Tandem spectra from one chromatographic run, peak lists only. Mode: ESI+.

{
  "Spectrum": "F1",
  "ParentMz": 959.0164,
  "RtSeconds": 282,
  "ms2": [[244.165,100.00],[136.076,48.66],[959.015,39.62],[887.520,35.99],[138.056,27.10],[480.173,25.68],[547.247,25.05],[593.247,23.45],[336.122,22.51],[462.167,21.40]]
}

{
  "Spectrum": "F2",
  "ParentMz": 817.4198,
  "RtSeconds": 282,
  "ms2": [[470.262,100.00],[244.165,86.33],[471.258,47.14],[517.241,39.01],[189.069,35.08],[449.207,34.01],[404.159,33.74],[386.148,33.20],[359.141,32.93],[336.118,32.79]]
}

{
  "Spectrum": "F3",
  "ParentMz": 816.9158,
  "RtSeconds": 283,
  "ms2": [[470.258,100.00],[244.165,98.78],[404.157,31.59],[198.085,30.37],[471.260,28.54],[161.072,28.15],[386.147,26.17],[336.121,21.28],[489.246,19.36],[499.232,18.21]]
}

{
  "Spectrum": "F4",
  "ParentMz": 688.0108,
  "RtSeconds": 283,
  "ms2": [[120.081,100.00],[244.165,64.89],[129.103,53.91],[235.108,52.64],[207.113,50.63],[201.123,35.28],[214.114,29.98],[506.278,29.25],[217.097,28.52],[139.087,28.34]]
}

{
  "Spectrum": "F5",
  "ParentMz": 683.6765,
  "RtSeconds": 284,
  "ms2": [[622.026,100.00],[244.168,56.20],[104.054,45.29],[155.080,31.84],[129.102,30.57],[235.111,30.57],[136.075,29.49],[226.154,28.00],[400.200,26.93],[120.082,23.72]]
}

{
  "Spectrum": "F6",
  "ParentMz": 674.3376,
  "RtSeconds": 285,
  "ms2": [[244.166,100.00],[120.080,83.98],[129.103,50.29],[207.113,43.65],[162.092,41.26],[155.081,39.97],[226.159,39.77],[235.107,37.38],[430.247,36.28],[147.111,33.89]]
}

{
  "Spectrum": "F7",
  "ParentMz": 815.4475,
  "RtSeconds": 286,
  "ms2": [[470.258,100.00],[244.166,75.29],[698.449,45.29],[389.254,43.95],[315.163,38.26],[136.074,36.45],[245.167,35.72],[216.096,34.74],[815.447,33.06],[336.116,31.10]]
}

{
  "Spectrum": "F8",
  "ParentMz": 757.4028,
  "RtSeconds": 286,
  "ms2": [[346.104,100.00],[289.083,45.41],[459.186,44.73],[174.058,30.30],[631.379,28.08],[478.784,24.98],[431.199,24.88],[757.398,22.36],[173.056,19.85],[347.106,18.10]]
}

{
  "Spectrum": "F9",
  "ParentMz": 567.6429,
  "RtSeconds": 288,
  "ms2": [[201.125,100.00],[120.080,60.69],[129.101,48.07],[102.055,43.80],[243.097,33.13],[259.087,32.47],[159.112,30.35],[183.112,29.71],[186.122,25.85],[185.087,25.22]]
}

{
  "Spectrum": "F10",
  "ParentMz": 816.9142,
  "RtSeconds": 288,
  "ms2": [[470.258,100.00],[244.164,76.71],[240.134,54.54],[201.122,45.21],[136.074,44.53],[129.101,39.62],[215.139,37.06],[404.160,36.84],[315.162,32.86],[229.138,32.18]]
}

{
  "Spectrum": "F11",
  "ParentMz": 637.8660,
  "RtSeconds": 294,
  "ms2": [[227.177,100.00],[199.179,62.01],[326.244,57.96],[120.081,47.07],[185.163,25.81],[110.076,24.19],[199.141,23.38],[136.074,22.73],[284.136,22.57],[426.220,20.13]]
}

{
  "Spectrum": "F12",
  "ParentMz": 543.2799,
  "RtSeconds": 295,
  "ms2": [[120.080,100.00],[110.071,83.89],[225.098,51.46],[130.066,47.73],[157.097,44.63],[185.093,42.97],[175.115,41.53],[205.105,41.33],[102.051,40.70],[129.101,40.50]]
}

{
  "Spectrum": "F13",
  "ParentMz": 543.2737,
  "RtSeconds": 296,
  "ms2": [[120.081,100.00],[129.104,68.31],[159.091,57.42],[225.097,44.63],[110.073,41.02],[130.069,38.33],[136.078,28.08],[158.094,27.29],[183.152,27.29],[207.112,26.49]]
}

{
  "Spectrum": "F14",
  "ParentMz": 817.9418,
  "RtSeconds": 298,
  "ms2": [[817.938,100.00],[439.227,95.80],[226.115,72.12],[340.163,55.13],[662.339,35.01],[538.299,33.33],[539.322,31.86],[297.144,31.45],[323.175,29.35],[214.116,25.37]]
}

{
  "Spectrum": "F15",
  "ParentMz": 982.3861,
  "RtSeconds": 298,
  "ms2": [[281.114,100.00],[120.081,98.54],[982.400,28.56],[785.792,27.37],[188.149,27.12],[732.295,27.12],[121.091,26.39],[785.843,26.39],[171.112,26.15],[259.099,25.42]]
}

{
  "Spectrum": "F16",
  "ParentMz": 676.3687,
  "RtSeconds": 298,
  "ms2": [[676.367,100.00],[233.129,52.34],[136.074,52.05],[261.121,46.75],[175.120,35.01],[354.211,30.15],[344.158,26.46],[363.175,23.23],[234.130,21.62],[457.243,21.33]]
}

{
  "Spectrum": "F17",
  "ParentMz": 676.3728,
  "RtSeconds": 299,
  "ms2": [[676.372,100.00],[175.117,44.21],[354.213,43.07],[136.074,35.42],[233.126,34.96],[120.080,31.25],[362.169,30.10],[529.269,28.71],[358.182,27.08],[257.156,26.61]]
}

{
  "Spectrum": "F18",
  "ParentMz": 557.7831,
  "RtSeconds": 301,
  "ms2": [[555.247,100.00],[129.103,77.15],[120.080,76.76],[556.246,53.71],[245.073,52.39],[537.243,48.71],[110.071,43.12],[374.115,31.79],[519.224,30.86],[217.136,28.44]]
}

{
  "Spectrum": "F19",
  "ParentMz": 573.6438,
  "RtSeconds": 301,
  "ms2": [[136.076,100.00],[187.107,77.39],[554.245,59.18],[228.129,41.75],[460.283,40.82],[251.148,40.50],[554.746,25.12],[330.174,22.92],[534.236,22.13],[348.204,21.03]]
}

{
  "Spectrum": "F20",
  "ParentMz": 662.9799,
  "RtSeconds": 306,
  "ms2": [[119.082,100.00],[572.215,96.14],[230.114,81.84],[431.243,74.95],[314.133,73.54],[195.076,64.26],[294.182,63.43],[110.070,60.79],[120.080,52.73],[245.081,51.32]]
}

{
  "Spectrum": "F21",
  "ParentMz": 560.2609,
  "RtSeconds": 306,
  "ms2": [[560.261,100.00],[558.238,20.40],[554.244,9.80],[110.071,9.12],[524.235,8.72],[242.005,8.20],[506.232,7.86],[544.215,7.64],[120.083,6.90],[536.238,6.49]]
}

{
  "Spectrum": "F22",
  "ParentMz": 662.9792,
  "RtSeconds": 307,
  "ms2": [[230.111,100.00],[572.216,61.38],[119.082,52.69],[171.112,47.66],[388.161,40.87],[294.179,40.36],[314.134,35.64],[443.179,33.23],[622.026,32.52],[444.171,29.74]]
}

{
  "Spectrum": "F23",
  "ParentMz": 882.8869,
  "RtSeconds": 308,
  "ms2": [[388.097,100.00],[501.179,86.91],[572.220,85.21],[643.258,79.15],[756.337,46.95],[273.071,46.85],[473.189,43.51],[231.060,42.77],[573.224,32.91],[811.299,30.30]]
}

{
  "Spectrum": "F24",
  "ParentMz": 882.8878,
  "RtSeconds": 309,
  "ms2": [[572.219,100.00],[501.182,69.34],[388.098,47.49],[643.253,39.23],[502.185,33.06],[273.070,28.61],[389.112,25.39],[473.186,22.08],[696.277,19.57],[231.060,19.34]]
}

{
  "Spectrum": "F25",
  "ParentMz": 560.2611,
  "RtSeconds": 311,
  "ms2": [[560.262,100.00],[524.243,9.95],[554.238,9.55],[558.249,8.12],[129.104,7.45],[506.232,6.83],[536.230,5.26],[516.176,4.82],[555.243,4.78],[337.248,4.60]]
}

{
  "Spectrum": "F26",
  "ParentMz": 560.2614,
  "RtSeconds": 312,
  "ms2": [[560.262,100.00],[558.243,77.05],[522.225,23.67],[506.228,12.42],[242.015,10.35],[504.220,10.28],[523.227,8.09],[554.717,7.37],[534.176,6.79],[201.127,6.73]]
}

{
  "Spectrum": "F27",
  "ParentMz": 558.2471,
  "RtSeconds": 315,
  "ms2": [[558.248,100.00],[556.249,23.52],[555.247,14.84],[522.229,13.93],[538.236,11.89],[504.221,9.49],[555.757,7.81],[523.221,7.65],[519.233,7.60],[540.241,7.24]]
}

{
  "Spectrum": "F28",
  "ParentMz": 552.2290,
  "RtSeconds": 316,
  "ms2": [[552.229,100.00],[536.234,19.97],[534.215,10.23],[537.238,8.74],[518.230,6.99],[500.216,6.22],[516.202,4.60],[544.744,4.08],[535.219,3.79],[538.223,3.79]]
}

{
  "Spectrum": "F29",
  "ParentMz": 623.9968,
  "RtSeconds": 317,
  "ms2": [[622.029,100.00],[540.004,14.14],[477.989,4.69],[415.972,3.86],[558.014,3.84],[413.977,2.87],[475.989,2.81],[393.970,2.36],[455.985,2.32]]
}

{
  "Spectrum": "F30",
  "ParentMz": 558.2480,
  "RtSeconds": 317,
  "ms2": [[558.246,100.00],[522.221,28.83],[556.245,23.72],[555.244,16.30],[538.229,15.26],[537.223,14.06],[523.221,13.73],[504.198,11.26],[213.160,9.34],[110.072,8.95]]
}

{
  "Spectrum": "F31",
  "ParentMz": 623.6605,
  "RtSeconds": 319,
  "ms2": [[622.029,100.00],[540.005,14.54],[393.974,4.85],[477.985,4.51],[475.990,3.61],[558.016,3.40],[415.968,3.23],[413.978,3.12],[331.952,2.66],[455.986,2.35]]
}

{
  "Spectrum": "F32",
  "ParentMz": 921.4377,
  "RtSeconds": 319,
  "ms2": [[136.075,100.00],[831.387,59.08],[374.213,48.61],[336.117,46.51],[548.252,43.36],[462.169,42.31],[212.106,38.11],[244.090,38.11],[876.506,38.11],[536.265,37.06]]
}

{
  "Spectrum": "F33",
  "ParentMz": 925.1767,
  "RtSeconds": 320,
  "ms2": [[136.076,100.00],[336.122,55.62],[129.101,44.90],[925.177,40.82],[546.305,35.45],[507.759,34.45],[438.263,33.67],[554.232,33.15],[290.115,32.15],[523.284,31.13]]
}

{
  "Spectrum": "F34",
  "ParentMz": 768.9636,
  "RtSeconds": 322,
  "ms2": [[260.105,100.00],[129.101,68.80],[201.121,49.68],[136.075,47.73],[187.141,44.68],[120.080,44.19],[104.054,40.87],[300.122,37.08],[373.184,34.64],[668.905,34.52]]
}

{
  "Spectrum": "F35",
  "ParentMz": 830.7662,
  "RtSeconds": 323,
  "ms2": [[201.122,100.00],[173.129,75.34],[129.103,37.45],[205.119,32.96],[358.159,24.63],[372.177,21.37],[229.118,19.45],[240.133,18.73],[175.123,18.12],[304.113,17.75]]
}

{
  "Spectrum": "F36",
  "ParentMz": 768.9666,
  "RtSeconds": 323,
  "ms2": [[129.103,100.00],[260.105,77.78],[187.144,74.12],[120.080,48.29],[104.052,45.34],[136.076,44.95],[201.122,42.29],[186.122,40.89],[149.074,39.43],[668.908,38.75]]
}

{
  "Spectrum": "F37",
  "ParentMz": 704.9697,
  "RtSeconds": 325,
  "ms2": [[129.102,100.00],[260.106,78.32],[187.143,48.34],[373.190,39.23],[136.076,38.60],[215.139,32.76],[149.073,32.08],[120.080,31.45],[300.117,30.08],[186.123,22.13]]
}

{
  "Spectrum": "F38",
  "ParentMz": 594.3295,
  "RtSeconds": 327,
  "ms2": [[554.245,100.00],[316.167,48.41],[552.222,42.21],[555.252,35.35],[572.253,28.76],[553.227,23.74],[199.180,20.45],[556.244,19.52],[175.089,18.08],[183.150,18.08]]
}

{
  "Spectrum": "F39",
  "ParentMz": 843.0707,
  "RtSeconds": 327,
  "ms2": [[260.108,100.00],[187.142,66.60],[129.102,55.81],[149.074,47.63],[215.138,45.70],[136.075,40.72],[669.404,39.94],[300.122,39.06],[668.911,37.52],[604.386,36.50]]
}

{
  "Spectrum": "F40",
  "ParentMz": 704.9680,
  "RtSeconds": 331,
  "ms2": [[129.102,100.00],[260.105,42.60],[136.076,36.50],[187.143,33.96],[215.138,29.47],[120.080,28.00],[214.152,25.00],[186.123,24.32],[110.072,23.86],[149.074,21.94]]
}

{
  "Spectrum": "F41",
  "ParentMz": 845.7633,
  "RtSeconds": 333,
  "ms2": [[129.102,100.00],[260.105,57.32],[149.073,52.15],[187.143,48.90],[373.190,35.62],[215.139,32.28],[669.409,32.28],[136.075,31.32],[120.080,30.86],[604.386,26.83]]
}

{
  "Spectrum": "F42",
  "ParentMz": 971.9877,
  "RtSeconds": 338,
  "ms2": [[341.218,100.00],[401.211,57.03],[330.141,53.71],[429.208,52.44],[244.164,41.72],[129.102,37.52],[959.508,28.96],[342.212,27.51],[411.197,27.32],[245.168,25.15]]
}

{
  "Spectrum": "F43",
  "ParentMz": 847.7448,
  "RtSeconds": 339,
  "ms2": [[129.102,100.00],[260.104,87.40],[187.143,55.62],[149.073,51.42],[733.461,45.97],[201.121,43.70],[732.952,43.53],[373.188,41.97],[847.739,39.50],[796.984,32.69]]
}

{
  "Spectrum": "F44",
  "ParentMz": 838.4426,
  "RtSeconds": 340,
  "ms2": [[200.103,100.00],[632.376,93.65],[554.246,47.46],[129.103,44.46],[369.195,39.72],[271.175,38.31],[838.450,36.21],[368.198,33.57],[365.216,29.52],[244.130,29.17]]
}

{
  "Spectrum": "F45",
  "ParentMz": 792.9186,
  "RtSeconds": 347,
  "ms2": [[462.268,100.00],[500.214,70.61],[463.268,59.47],[502.260,42.36],[480.280,38.94],[538.278,36.08],[337.251,34.67],[555.260,34.08],[554.243,31.25],[520.268,28.96]]
}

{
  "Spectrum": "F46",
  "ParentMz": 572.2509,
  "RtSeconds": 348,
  "ms2": [[554.247,100.00],[516.183,55.66],[517.185,38.45],[572.256,29.25],[555.238,27.05],[534.195,23.88],[570.215,16.87],[537.191,16.10],[536.241,13.70],[535.198,13.15]]
}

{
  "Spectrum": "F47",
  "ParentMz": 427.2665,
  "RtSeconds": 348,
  "ms2": [[427.264,100.00],[357.095,15.27],[306.116,13.67],[393.094,13.67],[350.112,11.36],[217.130,11.19],[327.073,11.19],[361.161,10.83],[157.113,10.66],[355.165,10.66]]
}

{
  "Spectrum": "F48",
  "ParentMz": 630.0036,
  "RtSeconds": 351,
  "ms2": [[110.072,100.00],[185.164,96.68],[213.158,78.91],[120.079,69.34],[529.202,62.30],[147.110,56.30],[218.148,50.93],[530.201,42.43],[285.138,40.99],[186.168,38.09]]
}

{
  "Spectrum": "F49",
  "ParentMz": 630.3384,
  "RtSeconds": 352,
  "ms2": [[185.163,100.00],[110.071,81.05],[529.204,47.73],[267.108,41.26],[218.149,40.97],[235.105,39.72],[342.186,32.57],[201.111,32.28],[614.292,31.98],[249.097,31.69]]
}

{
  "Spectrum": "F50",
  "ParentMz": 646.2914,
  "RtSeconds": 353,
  "ms2": [[554.242,100.00],[555.247,35.96],[644.015,22.58],[556.242,20.09],[572.251,16.77],[129.100,11.55],[560.267,11.10],[374.232,8.23],[536.243,8.15],[215.182,6.72]]
}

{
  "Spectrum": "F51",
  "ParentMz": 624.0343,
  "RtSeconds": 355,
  "ms2": [[622.030,100.00],[540.008,13.35],[477.988,5.80],[558.014,5.05],[475.990,3.74],[393.969,3.15],[624.032,2.86],[413.976,2.67],[541.007,2.09],[415.970,2.04]]
}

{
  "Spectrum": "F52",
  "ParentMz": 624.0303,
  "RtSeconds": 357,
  "ms2": [[622.029,100.00],[540.007,14.28],[455.986,5.73],[477.989,5.39],[558.016,5.16],[393.970,5.12],[413.979,3.42],[475.994,3.25],[541.010,2.82],[415.972,2.66]]
}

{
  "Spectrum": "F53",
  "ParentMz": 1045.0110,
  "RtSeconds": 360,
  "ms2": [[357.141,100.00],[246.106,71.53],[229.081,60.35],[133.060,48.51],[129.102,48.29],[470.221,42.60],[159.093,37.13],[214.155,35.55],[244.090,34.86],[622.035,31.20]]
}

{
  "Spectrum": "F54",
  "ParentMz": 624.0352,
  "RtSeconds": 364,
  "ms2": [[622.029,100.00],[540.007,11.91],[477.989,4.32],[624.030,3.72],[558.020,3.70],[393.969,3.57],[475.995,3.54],[541.007,2.75],[413.979,2.06],[455.985,2.02]]
}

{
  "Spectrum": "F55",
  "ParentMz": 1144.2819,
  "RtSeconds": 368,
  "ms2": [[136.076,100.00],[215.139,55.96],[243.134,54.30],[1000.544,38.72],[360.192,38.53],[361.200,36.69],[233.126,30.10],[999.541,29.74],[523.262,29.17],[406.195,25.32]]
}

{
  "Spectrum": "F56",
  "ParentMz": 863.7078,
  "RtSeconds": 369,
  "ms2": [[136.075,100.00],[243.134,46.02],[215.139,42.82],[233.125,40.99],[129.102,39.18],[198.127,35.77],[261.123,35.55],[554.256,28.93],[537.301,26.42],[242.158,24.83]]
}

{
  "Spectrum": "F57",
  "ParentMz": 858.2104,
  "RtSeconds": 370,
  "ms2": [[233.129,100.00],[215.138,84.47],[356.150,56.84],[136.076,54.74],[129.101,50.34],[243.132,49.66],[406.202,40.38],[189.089,39.92],[102.052,37.60],[200.141,35.03]]
}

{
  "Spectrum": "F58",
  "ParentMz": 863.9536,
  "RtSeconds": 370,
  "ms2": [[215.139,100.00],[136.075,62.11],[261.121,61.67],[129.103,32.01],[120.084,31.57],[159.088,30.10],[243.135,30.10],[233.129,26.10],[185.090,25.46],[171.111,23.16]]
}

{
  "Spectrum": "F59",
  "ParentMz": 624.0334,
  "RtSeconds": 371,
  "ms2": [[622.028,100.00],[540.007,12.13],[477.990,4.59],[455.986,3.54],[558.013,3.37],[624.035,3.34],[393.971,2.89],[475.993,2.35],[413.975,2.01]]
}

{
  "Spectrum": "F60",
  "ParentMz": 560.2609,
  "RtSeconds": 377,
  "ms2": [[560.264,100.00],[506.228,21.06],[558.246,17.49],[337.257,16.10],[319.237,15.78],[554.250,15.01],[445.279,14.25],[480.465,12.85],[524.238,12.70],[378.053,11.77]]
}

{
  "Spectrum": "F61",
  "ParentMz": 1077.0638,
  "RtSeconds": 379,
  "ms2": [[1077.064,100.00],[330.130,41.74],[500.235,35.20],[401.164,31.51],[234.145,24.15],[129.104,21.01],[418.263,20.34],[259.084,15.82],[136.075,15.70],[347.232,15.29]]
}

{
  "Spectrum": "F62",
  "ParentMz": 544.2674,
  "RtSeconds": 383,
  "ms2": [[544.265,100.00],[526.259,35.33],[234.190,21.63],[536.223,21.03],[337.247,19.64],[500.229,19.64],[518.218,19.04],[130.104,17.07],[528.252,16.66],[151.109,15.87]]
}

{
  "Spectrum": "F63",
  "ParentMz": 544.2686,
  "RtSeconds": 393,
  "ms2": [[544.268,100.00],[526.257,15.54],[527.246,10.59],[525.255,10.06],[507.236,8.92],[244.021,8.12],[490.229,7.77],[524.263,7.24],[368.987,6.79],[506.228,6.53]]
}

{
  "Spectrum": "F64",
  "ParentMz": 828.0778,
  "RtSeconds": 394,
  "ms2": [[258.144,100.00],[426.235,46.04],[812.413,44.19],[120.080,42.21],[129.102,33.03],[136.075,30.35],[813.413,29.17],[240.137,28.71],[169.097,27.56],[259.148,27.32]]
}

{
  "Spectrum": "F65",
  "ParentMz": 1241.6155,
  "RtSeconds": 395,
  "ms2": [[258.145,100.00],[1241.633,54.35],[499.249,51.03],[426.237,45.63],[517.254,42.48],[386.164,33.03],[129.101,32.28],[1170.581,31.71],[598.312,30.05],[554.324,28.00]]
}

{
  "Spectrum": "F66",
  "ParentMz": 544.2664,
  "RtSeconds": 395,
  "ms2": [[544.267,100.00],[526.255,20.08],[508.240,17.76],[527.263,13.11],[339.258,12.16],[506.224,11.88],[542.269,11.61],[446.775,11.20],[451.165,10.11],[318.176,9.97]]
}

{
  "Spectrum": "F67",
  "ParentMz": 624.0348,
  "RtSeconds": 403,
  "ms2": [[622.030,100.00],[540.005,14.26],[558.016,5.75],[477.989,3.19],[624.035,2.54],[475.992,2.46],[415.974,2.29],[393.969,2.17],[541.007,2.00]]
}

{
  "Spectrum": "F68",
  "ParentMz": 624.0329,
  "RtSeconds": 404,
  "ms2": [[622.030,100.00],[540.005,11.79],[477.989,6.50],[393.971,4.16],[624.034,3.99],[558.016,3.90],[331.953,2.88],[475.991,2.33],[415.972,2.19]]
}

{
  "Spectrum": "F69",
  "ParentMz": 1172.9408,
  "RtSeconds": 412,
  "ms2": [[300.158,100.00],[498.220,67.48],[369.173,50.78],[1172.957,39.36],[700.350,37.60],[630.328,35.16],[629.310,34.11],[387.188,32.86],[370.178,32.52],[701.353,32.15]]
}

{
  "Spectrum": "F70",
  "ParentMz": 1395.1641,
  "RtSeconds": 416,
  "ms2": [[244.092,100.00],[357.142,63.38],[470.228,57.23],[571.260,45.07],[246.110,42.60],[399.191,34.86],[204.090,26.93],[129.100,26.59],[612.795,23.60],[682.284,23.60]]
}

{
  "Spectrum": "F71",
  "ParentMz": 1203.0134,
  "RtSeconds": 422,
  "ms2": [[244.092,100.00],[357.141,84.23],[470.221,49.56],[120.082,35.18],[357.176,32.25],[246.109,29.93],[229.083,29.61],[245.095,25.51],[571.274,25.27],[226.083,22.07]]
}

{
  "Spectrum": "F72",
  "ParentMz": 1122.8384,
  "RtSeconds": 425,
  "ms2": [[244.092,100.00],[357.140,79.83],[120.080,67.68],[246.109,44.92],[357.172,43.80],[470.224,43.80],[129.103,39.01],[199.108,37.48],[227.064,36.35],[319.196,31.30]]
}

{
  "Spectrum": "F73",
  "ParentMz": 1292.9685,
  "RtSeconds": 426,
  "ms2": [[244.092,100.00],[357.140,52.25],[229.084,40.87],[226.085,35.18],[247.107,33.84],[246.102,33.15],[120.081,30.66],[216.098,30.49],[225.123,30.49],[470.219,29.81]]
}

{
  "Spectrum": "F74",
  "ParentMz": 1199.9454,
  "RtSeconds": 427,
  "ms2": [[244.094,100.00],[357.139,78.27],[357.173,70.12],[120.080,61.38],[470.221,59.86],[246.108,50.34],[229.084,49.93],[227.099,27.93],[229.117,27.93],[216.098,27.66]]
}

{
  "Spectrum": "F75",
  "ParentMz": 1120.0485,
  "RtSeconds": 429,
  "ms2": [[244.092,100.00],[357.141,66.26],[120.080,52.44],[229.081,35.94],[246.109,29.81],[458.193,27.15],[242.148,26.86],[133.060,26.76],[235.107,26.66],[470.228,26.37]]
}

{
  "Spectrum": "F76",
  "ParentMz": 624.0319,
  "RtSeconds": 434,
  "ms2": [[622.029,100.00],[540.007,13.21],[558.016,4.36],[475.993,4.35],[393.970,4.15],[477.988,3.64],[455.987,2.92],[624.035,2.24],[415.975,2.15]]
}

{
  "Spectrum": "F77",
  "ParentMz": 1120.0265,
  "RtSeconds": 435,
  "ms2": [[357.144,100.00],[244.092,94.48],[120.081,57.67],[319.193,50.63],[226.085,45.87],[470.222,44.36],[205.102,44.12],[358.142,39.60],[186.091,38.84],[229.081,38.84]]
}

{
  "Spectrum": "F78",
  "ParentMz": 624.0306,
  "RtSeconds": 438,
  "ms2": [[622.029,100.00],[540.005,13.04],[477.988,5.51],[558.015,5.07],[475.992,4.40],[455.984,4.03],[415.967,3.81],[624.032,2.76],[393.972,2.45],[541.007,2.36]]
}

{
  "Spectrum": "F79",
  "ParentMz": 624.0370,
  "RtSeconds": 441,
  "ms2": [[622.028,100.00],[540.005,13.16],[558.014,4.93],[624.028,4.09],[477.988,3.49],[475.990,3.38],[393.971,3.17],[415.973,3.03],[455.985,2.90],[413.975,2.49]]
}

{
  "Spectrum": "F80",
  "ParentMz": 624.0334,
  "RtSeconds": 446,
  "ms2": [[622.029,100.00],[540.005,12.83],[477.991,6.44],[475.992,5.53],[558.018,3.86],[455.982,3.69],[624.031,3.50],[393.971,3.13],[415.972,2.62],[413.975,2.16]]
}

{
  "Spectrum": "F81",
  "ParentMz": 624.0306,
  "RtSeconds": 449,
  "ms2": [[622.029,100.00],[540.007,15.41],[475.994,5.52],[477.988,4.76],[558.016,4.54],[455.989,3.94],[393.970,3.83],[415.971,3.48],[413.974,2.28],[541.008,2.09]]
}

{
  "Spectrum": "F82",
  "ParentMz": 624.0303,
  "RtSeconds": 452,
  "ms2": [[622.029,100.00],[540.006,12.95],[477.988,5.02],[475.994,4.23],[558.015,4.15],[393.972,3.58],[455.987,3.19],[624.035,2.85],[541.003,2.45],[373.965,2.29]]
}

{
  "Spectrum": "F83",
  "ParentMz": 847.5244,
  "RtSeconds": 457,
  "ms2": [[847.526,100.00],[120.081,37.28],[200.102,35.52],[136.074,35.01],[356.282,33.50],[129.102,33.01],[187.151,31.98],[242.150,29.47],[171.143,26.44],[141.098,25.95]]
}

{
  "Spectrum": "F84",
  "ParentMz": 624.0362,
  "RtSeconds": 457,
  "ms2": [[622.028,100.00],[540.007,10.91],[477.988,6.58],[393.970,4.76],[624.030,3.99],[558.013,3.79],[475.994,2.57],[455.992,2.48],[331.954,2.07],[540.999,2.03]]
}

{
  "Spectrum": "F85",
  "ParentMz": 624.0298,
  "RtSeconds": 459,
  "ms2": [[622.030,100.00],[540.006,13.00],[477.991,5.80],[455.987,5.08],[558.019,4.71],[475.994,3.54],[393.969,3.15],[624.032,2.72],[541.001,2.10]]
}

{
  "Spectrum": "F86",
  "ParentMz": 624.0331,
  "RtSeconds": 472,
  "ms2": [[622.029,100.00],[540.005,12.56],[477.991,5.66],[393.968,5.09],[475.995,5.09],[558.020,4.74],[541.010,3.70],[455.988,3.46],[624.031,3.34],[415.971,3.06]]
}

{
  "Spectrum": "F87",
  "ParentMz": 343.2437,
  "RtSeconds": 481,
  "ms2": [[343.245,100.00],[131.089,12.07],[169.100,11.83],[141.073,8.87],[175.946,8.40],[215.033,8.40],[307.824,8.40],[107.112,8.28],[126.963,8.28],[220.959,8.17]]
}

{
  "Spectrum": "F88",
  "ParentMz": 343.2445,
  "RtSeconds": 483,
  "ms2": [[343.241,100.00],[161.092,8.73],[222.064,8.10],[207.111,7.46],[205.938,7.26],[202.219,7.04],[226.977,6.94],[181.148,6.84],[185.134,6.84],[245.157,6.84]]
}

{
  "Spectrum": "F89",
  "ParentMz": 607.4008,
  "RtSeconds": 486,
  "ms2": [[607.401,100.00],[393.880,3.05],[573.608,2.76],[165.105,2.47],[370.323,2.28],[405.927,2.28],[463.499,2.28],[376.897,2.21],[365.950,2.18],[385.367,2.15]]
}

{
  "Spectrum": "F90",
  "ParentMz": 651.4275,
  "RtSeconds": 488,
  "ms2": [[651.425,100.00],[129.104,10.82],[136.103,5.92],[398.904,5.53],[590.523,5.41],[206.129,4.90],[457.754,4.90],[273.163,4.83],[325.219,4.83],[408.203,4.71]]
}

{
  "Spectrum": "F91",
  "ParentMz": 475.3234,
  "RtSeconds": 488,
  "ms2": [[475.325,100.00],[413.207,12.49],[431.220,11.83],[311.253,11.18],[335.259,10.42],[366.659,9.55],[207.059,8.80],[323.137,8.36],[345.000,8.25],[318.934,8.14]]
}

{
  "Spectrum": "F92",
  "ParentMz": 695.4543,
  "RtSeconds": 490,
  "ms2": [[695.452,100.00],[226.150,16.35],[622.041,14.92],[547.533,13.49],[564.124,13.17],[136.075,12.54],[576.787,12.22],[277.936,11.43],[156.137,11.27],[356.066,11.27]]
}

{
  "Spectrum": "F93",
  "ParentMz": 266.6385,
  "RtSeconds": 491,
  "ms2": [[184.073,100.00],[104.106,81.84],[112.989,76.07],[124.998,69.68],[192.954,60.94],[118.919,54.20],[162.944,50.83],[130.999,34.35],[136.930,33.67],[226.020,28.96]]
}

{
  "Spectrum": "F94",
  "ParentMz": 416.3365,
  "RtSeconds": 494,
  "ms2": [[416.333,100.00],[145.051,40.77],[414.364,26.64],[184.076,22.55],[144.101,21.11],[119.086,16.39],[176.131,16.39],[220.942,14.95],[98.129,14.55],[336.170,14.34]]
}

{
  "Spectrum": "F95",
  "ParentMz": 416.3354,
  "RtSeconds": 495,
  "ms2": [[416.336,100.00],[339.252,25.27],[85.030,15.01],[266.874,14.31],[313.190,13.43],[328.944,13.26],[414.378,13.26],[292.850,13.07],[277.969,12.72],[188.914,12.55]]
}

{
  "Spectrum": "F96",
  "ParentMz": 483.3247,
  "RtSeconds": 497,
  "ms2": [[184.072,100.00],[104.107,14.55],[185.079,12.78],[299.254,7.56],[166.062,7.06],[124.998,6.64],[464.311,6.41],[186.078,5.62],[483.331,4.85],[258.108,3.85]]
}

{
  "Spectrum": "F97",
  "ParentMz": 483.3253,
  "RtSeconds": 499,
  "ms2": [[184.073,100.00],[104.108,23.49],[125.000,10.68],[185.078,8.39],[166.059,6.93],[299.257,6.51],[464.318,5.89],[258.112,5.68],[311.261,5.31],[483.320,5.00]]
}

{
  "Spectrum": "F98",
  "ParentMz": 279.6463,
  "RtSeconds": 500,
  "ms2": [[184.072,100.00],[125.001,55.76],[136.930,54.88],[162.947,41.41],[240.101,36.40],[166.062,31.64],[180.956,26.86],[104.107,21.52],[221.083,20.65],[118.920,19.68]]
}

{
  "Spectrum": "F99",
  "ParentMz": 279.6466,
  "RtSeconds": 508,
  "ms2": [[184.073,100.00],[136.931,50.98],[104.107,45.12],[162.946,40.77],[180.956,38.60],[112.992,31.08],[192.957,29.57],[125.000,22.90],[118.920,19.21],[154.942,17.11]]
}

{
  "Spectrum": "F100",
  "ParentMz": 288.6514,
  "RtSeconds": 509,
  "ms2": [[136.931,100.00],[240.098,63.77],[184.073,60.79],[125.000,47.46],[256.005,38.92],[154.940,35.77],[192.954,33.69],[104.106,32.03],[210.968,30.54],[118.918,22.90]]
}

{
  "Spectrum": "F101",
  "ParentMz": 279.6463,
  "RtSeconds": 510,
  "ms2": [[184.073,100.00],[136.931,48.63],[104.108,46.31],[180.957,33.23],[162.947,32.25],[192.956,29.61],[112.991,26.42],[125.000,24.32],[118.921,21.83],[154.941,20.58]]
}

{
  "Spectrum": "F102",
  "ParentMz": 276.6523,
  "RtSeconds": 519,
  "ms2": [[184.073,100.00],[104.108,82.47],[136.931,75.98],[125.003,64.11],[162.947,54.30],[180.958,47.78],[112.991,41.55],[192.953,40.36],[226.941,40.36],[210.973,40.06]]
}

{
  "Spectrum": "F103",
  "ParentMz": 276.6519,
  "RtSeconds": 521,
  "ms2": [[184.073,100.00],[162.947,51.17],[180.957,44.90],[136.930,43.12],[104.107,36.87],[210.969,33.67],[192.958,29.35],[228.975,27.29],[185.076,16.58],[112.990,15.94]]
}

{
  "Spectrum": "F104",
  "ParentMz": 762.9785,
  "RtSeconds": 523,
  "ms2": [[104.107,100.00],[459.247,54.44],[515.311,43.14],[518.319,41.43],[184.073,24.67],[478.328,21.06],[485.779,20.63],[515.810,19.89],[762.982,19.86],[496.336,14.79]]
}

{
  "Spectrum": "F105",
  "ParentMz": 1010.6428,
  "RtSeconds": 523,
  "ms2": [[518.321,100.00],[459.248,42.33],[104.107,24.72],[519.323,18.43],[460.252,5.79],[496.338,4.61],[1010.647,3.86],[515.310,3.10],[510.354,2.49],[520.324,2.40]]
}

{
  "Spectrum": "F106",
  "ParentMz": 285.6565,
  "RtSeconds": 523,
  "ms2": [[184.073,100.00],[162.944,44.73],[112.992,41.06],[136.931,38.65],[104.108,30.35],[154.942,25.22],[210.968,24.26],[180.956,24.06],[118.920,23.24],[192.956,21.35]]
}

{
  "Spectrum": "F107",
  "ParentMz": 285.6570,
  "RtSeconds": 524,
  "ms2": [[184.073,100.00],[136.932,40.84],[162.947,36.77],[104.107,33.28],[118.921,33.03],[180.957,32.89],[112.991,24.85],[198.966,21.70],[210.967,18.51],[154.942,18.46]]
}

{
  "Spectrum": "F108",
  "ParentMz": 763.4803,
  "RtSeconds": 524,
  "ms2": [[104.107,100.00],[459.249,64.65],[518.319,60.11],[515.313,30.98],[515.813,25.02],[184.074,24.35],[460.251,17.21],[496.340,16.55],[763.477,14.49],[519.324,13.37]]
}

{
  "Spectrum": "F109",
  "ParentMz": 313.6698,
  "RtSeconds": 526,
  "ms2": [[184.072,100.00],[112.991,82.57],[162.947,43.07],[180.960,41.28],[240.098,36.16],[166.055,29.49],[256.004,28.47],[131.000,27.69],[210.966,27.69],[125.000,26.42]]
}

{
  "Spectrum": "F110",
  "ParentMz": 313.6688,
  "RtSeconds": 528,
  "ms2": [[184.073,100.00],[112.991,44.63],[192.958,27.78],[136.932,26.17],[104.106,24.74],[131.002,22.92],[154.940,21.30],[162.941,21.30],[295.193,20.69],[210.976,19.07]]
}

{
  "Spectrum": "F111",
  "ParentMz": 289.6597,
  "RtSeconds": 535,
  "ms2": [[184.073,100.00],[136.930,67.87],[104.107,59.62],[237.994,42.02],[256.002,38.53],[112.990,38.16],[125.001,37.62],[240.099,37.43],[162.945,37.06],[180.957,34.13]]
}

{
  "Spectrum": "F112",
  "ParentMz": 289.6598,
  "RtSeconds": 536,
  "ms2": [[184.072,100.00],[136.930,53.61],[104.107,49.32],[154.944,30.30],[125.001,29.98],[112.992,28.76],[118.920,27.37],[196.929,27.37],[188.927,26.59],[241.003,26.59]]
}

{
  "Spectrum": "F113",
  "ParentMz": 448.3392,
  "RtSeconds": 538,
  "ms2": [[448.341,100.00],[133.098,19.84],[303.118,14.31],[145.100,13.09],[144.102,12.28],[446.321,12.15],[333.182,11.88],[184.125,10.93],[212.107,9.99],[249.106,9.45]]
}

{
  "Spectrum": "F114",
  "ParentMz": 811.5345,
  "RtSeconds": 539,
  "ms2": [[811.534,100.00],[518.322,20.26],[184.073,11.63],[459.250,8.91],[104.106,6.66],[519.326,6.14],[460.247,5.58],[284.121,4.60],[485.273,4.36],[475.208,3.99]]
}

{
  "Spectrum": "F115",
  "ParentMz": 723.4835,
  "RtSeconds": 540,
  "ms2": [[723.485,100.00],[104.108,3.35],[721.388,1.62],[371.975,1.58],[662.613,1.50],[417.061,1.48],[519.253,1.48],[303.166,1.44],[462.205,1.44],[571.721,1.44]]
}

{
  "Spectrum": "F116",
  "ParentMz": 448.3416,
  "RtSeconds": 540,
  "ms2": [[448.343,100.00],[184.077,33.94],[119.084,29.64],[145.101,27.15],[95.087,18.21],[105.067,15.00],[161.098,14.47],[418.240,14.11],[157.050,13.04],[163.146,13.04]]
}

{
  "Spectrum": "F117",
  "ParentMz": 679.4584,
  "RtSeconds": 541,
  "ms2": [[679.458,100.00],[184.076,1.25],[271.169,1.24],[351.253,1.20],[104.106,1.18],[543.256,0.97],[460.273,0.92],[576.323,0.89],[562.309,0.86],[454.659,0.85]]
}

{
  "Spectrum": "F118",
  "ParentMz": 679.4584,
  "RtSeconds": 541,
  "ms2": [[679.460,100.00],[104.105,2.24],[485.256,1.22],[472.177,1.10],[322.161,0.99],[411.027,0.94],[325.010,0.91],[370.031,0.90],[402.006,0.90],[587.195,0.88]]
}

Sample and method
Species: Mus musculus
MS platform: maXis
Preparation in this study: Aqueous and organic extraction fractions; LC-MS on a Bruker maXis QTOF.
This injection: extract: aqueous
Project: Mouse dataset
